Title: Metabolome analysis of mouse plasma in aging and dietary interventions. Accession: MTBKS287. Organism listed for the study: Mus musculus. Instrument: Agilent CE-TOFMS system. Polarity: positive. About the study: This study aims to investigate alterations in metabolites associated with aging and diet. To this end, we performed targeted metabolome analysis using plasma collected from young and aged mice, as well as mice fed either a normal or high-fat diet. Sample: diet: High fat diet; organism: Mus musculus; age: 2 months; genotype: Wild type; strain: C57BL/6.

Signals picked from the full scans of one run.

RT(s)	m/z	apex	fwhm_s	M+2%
2361	66.432	5.7e3	6	-
2363	67.171	3.3e3	5	-
2363	165.052	3.1e3	17	-
2364	66.028	8.5e3	7	-
2364	207.025	6.0e3	15	-
2365	66.794	3.7e3	7	-
2365	67.011	3.1e3	5	-
2366	107.072	3.9e3	35	-
2367	151.096	3.5e3	7	-
2368	425.219	8.2e3	47	-
2368	68.022	3.8e3	3	-
2369	265.027	6.6e3	22	-
2369	67.299	2.7e3	5	-
2370	251.047	5.2e3	9	-
2370	223.041	4.6e3	19	-
2370	237.046	4.6e3	17	-
2370	249.089	4.5e3	22	-
2370	135.012	4.2e3	5	-
2370	235.069	3.7e3	19	-
2370	181.062	9.3e3	7	-
2370	109.051	3.3e3	20	-
2370	67.026	3.2e3	6	-
2370	123.067	2.7e3	19	-
2371	66.738	3.9e3	4	-
2372	63.045	5.3e3	20	-
2372	108.066	4.5e3	21	-
2372	66.413	5.8e3	8	-
2372	203.054	5.7e3	15	-
2372	225.041	3.4e3	20	-
2373	66.230	8.0e3	9	-
2373	267.234	2.7e3	19	-
2374	77.062	2.8e3	26	-
2374	205.030	1.1e4	18	-
2374	293.071	6.9e3	14	-
2374	251.040	5.7e3	9	-
2374	135.007	4.6e3	3	-
2374	147.041	3.1e3	19	-
2374	131.033	2.7e3	21	-
2376	66.578	4.9e3	6	-
2377	311.260	4.7e3	11	-
2378	66.160	1.3e4	7	-
2378	68.997	4.4e3	5	-
2379	211.036	2.6e3	6	-
2380	251.048	4.2e3	4	-
2381	174.993	7.0e3	12	-
2381	191.039	6.4e3	25	-
2381	68.019	4.0e3	10	-
2381	219.048	2.9e3	3	-
2382	207.024	7.0e3	11	-
2382	135.002	5.3e3	7	-
2382	66.738	4.2e3	5	-
2382	67.285	2.6e3	6	-
2383	93.088	6.7e3	637	-
2383	66.634	4.3e3	7	-
2384	311.254	5.2e3	257	-
2384	151.090	4.0e3	13	-
2384	87.080	2.6e3	57	-
2385	65.841	1.1e4	8	-
2388	93.024	6.8e3	51	-
2388	165.059	3.5e3	9	-
2389	67.161	4.2e3	5	-
2389	66.757	3.9e3	5	-
2390	68.017	4.1e3	7	-
2391	66.181	1.3e4	8	-
2391	153.031	5.6e3	11	-
2391	151.095	3.9e3	8	-
2391	66.954	3.4e3	5	-
2392	179.028	2.6e3	113	-
2394	66.024	8.6e3	5	-
2395	66.319	6.8e3	8	-
2398	134.997	5.5e3	35	-
2398	153.034	5.2e3	4	-
2398	66.230	8.4e3	10	-
2398	66.794	3.7e3	7	-
2400	107.072	3.9e3	17	-
2401	66.413	5.9e3	8	-
2402	67.171	3.6e3	4	-
2405	93.019	6.7e3	11	-
2406	425.219	7.1e3	18	-
2406	297.239	3.1e3	21	-
2406	68.022	4.0e3	9	-
2406	67.342	2.8e3	7	-
2407	66.775	3.8e3	5	-
2408	66.436	5.8e3	7	-
2408	135.027	2.8e3	9	-
2409	68.998	6.3e3	245	-
2409	107.069	4.3e3	11	-
2410	55.037	1.0e4	4	-
2410	66.582	4.7e3	4	-
2411	425.220	7.2e3	13	-
2411	66.554	5.0e3	6	-
2411	66.870	3.5e3	8	-
2412	182.033	2.7e3	35	-
2414	66.160	1.3e4	6	-
2414	66.955	3.3e3	5	-
2416	67.266	2.9e3	6	-
2416	66.000	8.7e3	7	-
2417	65.972	9.2e3	7	-
2418	151.089	3.8e3	11	-
2418	425.213	6.8e3	7	-
2419	107.072	3.7e3	25	-
2419	297.239	2.7e3	7	-
2420	68.018	4.0e3	7	-
2422	153.030	6.4e3	70	-
2422	97.171	5.3e3	114	-
2422	97.212	3.3e3	6	-
2422	195.027	2.7e3	79	-
2422	66.446	5.8e3	6	-
2423	251.074	2.8e3	27	-
2424	116.996	6.1e3	25	-
2424	125.034	3.2e3	25	-
2425	165.058	4.7e3	9	-
2427	93.023	6.6e3	7	-
2428	425.213	6.7e3	13	-
2428	487.358	3.4e3	985	-
2428	55.037	1.0e4	4	-
2429	457.353	2.8e3	18	-
2429	67.271	2.6e3	7	-
2430	65.841	1.1e4	6	-
2430	297.239	2.8e3	9	-
2430	87.081	2.6e3	29	-
2431	425.219	7.1e3	11	-
2432	135.023	3.2e3	9	-
2432	84.962	2.9e3	19	-
2434	66.211	9.7e3	8	-
2435	66.700	4.3e3	5	-
2436	135.027	2.8e3	4	-
2438	66.672	4.4e3	5	-
2438	68.019	4.2e3	41	-
2439	66.324	6.8e3	5	-
2440	67.276	2.9e3	4	-
2441	116.986	4.9e3	6	-
2441	117.010	2.6e3	6	-
2442	125.039	2.8e3	17	-
2442	425.213	6.9e3	3	-
2442	107.073	4.1e3	10	-
2443	151.095	4.3e3	77	-
2443	457.345	3.5e3	35	-
2444	457.290	2.8e3	7	-
2444	66.160	1.3e4	12	-
2445	297.239	2.9e3	23	-
2446	135.027	2.8e3	11	-
2448	425.213	6.9e3	7	-
2448	64.018	3.8e3	105	-
2448	67.002	3.2e3	7	-
2448	66.964	3.2e3	7	-
2448	182.033	3.0e3	22	-
2450	66.889	3.5e3	5	-
2450	87.081	2.6e3	49	-
2451	67.025	3.3e3	3	-
2452	67.247	3.0e3	7	-
2453	84.962	3.3e3	34	-
2454	134.997	8.0e3	52	-
2454	165.063	5.4e3	301	-
2454	162.996	5.3e3	104	-
2456	66.690	4.2e3	9	-
2456	67.276	2.7e3	5	-
2456	135.027	3.0e3	6	-
2457	107.069	3.6e3	4	-
2458	66.230	8.2e3	6	-
2460	116.986	4.6e3	12	-
2460	251.074	3.0e3	106	-
2461	182.033	2.6e3	3	-
2462	425.213	6.6e3	8	-
2462	135.023	3.3e3	12	-
2462	297.245	2.6e3	9	-
2463	66.493	5.1e3	6	-
2463	66.559	5.0e3	5	-
2463	107.072	4.1e3	3	-
2464	97.202	2.6e3	6	-
2465	66.230	8.3e3	5	-
2465	93.019	7.3e3	44	-
2465	425.219	7.1e3	17	-
2465	64.019	3.0e3	5	-
2466	67.025	3.2e3	5	-
2466	68.018	3.9e3	10	-
2467	66.000	9.1e3	7	-
2467	83.149	2.7e3	25	-
2468	107.069	4.1e3	6	-
2468	66.917	3.4e3	5	-
2469	425.213	6.9e3	25	-
2470	64.017	3.5e3	42	-
2470	135.027	3.1e3	40	-
2470	68.068	2.6e3	8	-
2472	97.202	2.9e3	6	-
2474	116.986	4.7e3	8	-
2474	67.285	2.7e3	6	-
2476	68.022	4.1e3	9	-
2477	55.037	1.1e4	11	-
2477	66.832	3.8e3	6	-
2478	297.245	2.8e3	10	-
2478	125.039	2.7e3	53	-
2478	68.076	2.6e3	6	-
2480	65.958	9.5e3	7	-
2480	66.822	4.1e3	5	-
2480	66.860	3.7e3	3	-
2482	66.206	9.3e3	4	-
2482	75.079	5.9e3	67	-
2482	297.239	2.8e3	4	-
2482	66.249	7.9e3	4	-
2484	66.399	5.9e3	5	-
2485	116.996	6.0e3	8	-
2486	425.220	7.4e3	11	-
2486	67.238	2.9e3	3	-
2488	457.353	2.9e3	20	-
2489	67.026	3.3e3	16	-
2490	55.037	1.1e4	3	-
2490	83.149	3.0e3	24	-
2490	182.033	2.9e3	21	-
2492	66.775	3.9e3	5	-
2493	66.705	4.3e3	8	-
2493	67.314	2.6e3	5	-
2494	153.035	5.6e3	9	-
2495	65.986	8.8e3	5	-
2495	153.031	6.0e3	20	-
2495	116.986	4.8e3	11	-
2496	151.095	3.9e3	8	-
2496	267.228	2.6e3	15	-
2497	68.076	2.8e3	5	-
2498	66.230	8.3e3	17	-
2499	457.352	3.1e3	27	-
2500	66.019	8.7e3	5	-
2501	151.089	3.7e3	5	-
2501	66.832	3.6e3	5	-
2502	425.212	6.8e3	15	-
2502	68.016	4.4e3	9	-
2504	297.239	2.8e3	24	-
2504	68.072	2.6e3	4	-
2505	116.996	5.6e3	17	-
2505	151.095	3.7e3	9	-
2505	67.162	3.5e3	9	-
2507	66.385	6.3e3	5	-
2507	66.521	5.0e3	5	-
2508	66.724	4.1e3	7	-
2509	116.986	4.7e3	5	-
2510	64.980	2.8e3	4	-
2511	153.035	5.6e3	7	-
2512	107.072	3.8e3	25	-
2512	130.051	4.6e3	19	-
2514	65.893	1.0e4	4	-
2514	425.219	6.9e3	12	-
2516	66.352	6.6e3	5	-
2518	64.017	3.7e3	107	-
2519	67.025	3.2e3	5	-
2520	151.089	4.0e3	7	-
2520	66.869	3.6e3	7	-
2520	457.346	2.7e3	3	-
2520	68.018	4.3e3	13	-
2520	151.095	4.0e3	13	-
2520	67.167	3.5e3	6	-
2520	413.330	3.3e3	6	-
2523	107.069	3.9e3	9	-
2524	55.037	1.1e4	15	-
2524	67.030	3.3e3	5	-
2525	66.662	4.2e3	7	-
2526	65.925	9.8e3	8	-
2526	116.986	4.4e3	4	-
2526	66.761	3.9e3	6	-
2526	107.072	3.7e3	9	-
2528	66.230	8.4e3	13	-
2528	66.427	5.6e3	5	-
2528	66.028	8.8e3	8	-
2530	425.213	6.6e3	12	-
2530	107.069	3.8e3	13	-
2530	153.031	6.5e3	27	-
2530	182.033	2.9e3	22	-
2533	97.171	6.3e3	134	-
2533	83.149	2.9e3	11	-
2534	66.992	3.4e3	3	-
2534	97.212	3.1e3	6	-
2534	67.219	2.9e3	13	-
2535	84.962	3.3e3	5	-
2535	135.023	3.1e3	3	-
2536	66.577	4.7e3	7	-
2537	66.024	8.7e3	5	-
2537	66.648	4.4e3	6	-
2537	457.353	3.2e3	145	-
2538	66.181	1.3e4	5	-
2538	67.025	3.4e3	5	-
2538	68.068	2.7e3	7	-
2540	151.095	3.8e3	7	-
2540	162.996	5.3e3	59	-
2540	313.016	4.7e3	18	-
2540	66.865	3.7e3	3	-
2540	331.031	3.5e3	7	-
2542	66.160	1.3e4	5	-
2542	233.006	5.7e3	22	-
2542	153.034	5.6e3	9	-
2542	251.018	3.0e3	21	-
2542	251.067	2.7e3	9	-
2543	151.089	4.2e3	9	-
2544	66.315	6.9e3	6	-
2544	67.181	3.3e3	4	-
2544	385.291	2.8e3	169	-
2545	67.162	3.5e3	5	-
2546	55.037	1.1e4	4	-
2546	107.073	4.0e3	27	-
2546	425.220	6.7e3	15	-
2546	68.021	4.2e3	21	-
2548	331.031	2.9e3	11	-
2550	487.358	2.8e3	5	-
2552	116.996	5.0e3	14	-
2552	83.149	2.6e3	27	-
2553	267.228	2.7e3	7	-
2553	297.245	2.6e3	4	-
2554	87.080	2.8e3	23	-
2554	135.027	2.6e3	13	-
2556	67.199	3.4e3	7	-
2557	66.658	4.3e3	5	-
2558	66.028	8.9e3	11	-
2559	151.095	4.1e3	11	-
2559	67.351	2.8e3	8	-
2560	67.313	2.7e3	7	-
2562	66.160	1.3e4	11	-
2562	153.030	6.6e3	35	-
2562	297.246	2.6e3	3	-
2564	66.662	4.5e3	7	-
2565	66.253	8.0e3	12	-
2566	66.029	8.8e3	3	-
2566	182.033	2.9e3	19	-
2566	151.095	4.4e3	8	-
2568	67.351	2.7e3	5	-
2568	66.436	5.9e3	7	-
2568	377.329	3.4e3	115	-
2570	67.276	2.8e3	9	-
2572	151.088	3.9e3	5	-
2573	66.545	4.9e3	5	-
2574	116.996	5.0e3	11	-
2574	297.239	2.9e3	9	-
2576	425.213	7.3e3	19	-
2576	487.359	3.3e3	208	-
2576	66.024	9.0e3	6	-
2576	66.469	5.5e3	9	-
2577	66.230	8.7e3	9	-
2578	151.095	4.0e3	7	-
2578	68.021	4.0e3	8	-
2578	97.212	2.6e3	9	-
2578	66.945	3.2e3	6	-
2581	66.738	3.9e3	3	-
2582	66.531	5.3e3	8	-
2582	135.027	2.8e3	20	-
2582	297.245	2.6e3	3	-
2583	425.220	6.8e3	17	-
2583	116.996	5.0e3	17	-
2583	68.072	2.7e3	19	-
2584	66.974	3.4e3	8	-
2584	162.995	4.7e3	44	-
2584	151.095	4.0e3	5	-
2585	182.033	3.0e3	18	-
2585	67.304	2.6e3	10	-
2586	297.239	2.7e3	4	-
2588	66.568	4.9e3	7	-
2590	66.196	9.7e3	11	-
2590	67.257	2.8e3	5	-
2590	297.245	2.6e3	7	-
2592	151.089	4.2e3	6	-
2592	68.015	4.1e3	5	-
2592	107.069	4.1e3	4	-
2592	67.200	3.2e3	5	-
2592	66.314	6.9e3	5	-
2592	425.213	6.5e3	19	-
2592	175.024	3.7e3	21	-
2593	65.930	1.0e4	5	-
2593	66.230	8.2e3	3	-
2593	135.023	2.8e3	5	-
2594	64.961	2.7e3	7	-
2594	182.038	2.6e3	5	-
2596	215.019	6.2e3	21	-
2596	67.021	3.2e3	9	-
2596	263.004	2.9e3	23	-
2597	193.036	3.8e3	21	-
2598	97.211	2.6e3	8	-
2598	65.920	1.0e4	6	-
2599	66.160	1.3e4	25	-
2600	66.653	4.3e3	5	-
2600	64.975	2.6e3	7	-
2600	83.149	2.6e3	16	-
2600	297.239	3.1e3	13	-
2602	116.986	4.7e3	8	-
2602	67.026	3.5e3	7	-
2602	135.027	3.1e3	33	-
2603	125.039	2.6e3	10	-
2604	66.196	9.9e3	5	-
2606	55.037	1.1e4	32	-
2606	377.323	3.3e3	5	-
2607	65.902	1.0e4	6	-
2609	425.220	6.8e3	3	-
2609	87.081	2.9e3	50	-
2609	182.033	2.7e3	22	-
2609	68.068	2.6e3	10	-
2610	65.968	9.2e3	5	-
2610	413.324	4.2e3	728	-
2611	162.991	4.4e3	7	-
2611	68.020	4.2e3	7	-
2613	66.997	3.1e3	6	-
2613	67.285	2.7e3	7	-
2614	297.245	2.7e3	6	-
2616	153.035	5.8e3	7	-
2616	66.775	4.0e3	6	-
2617	116.986	4.3e3	5	-
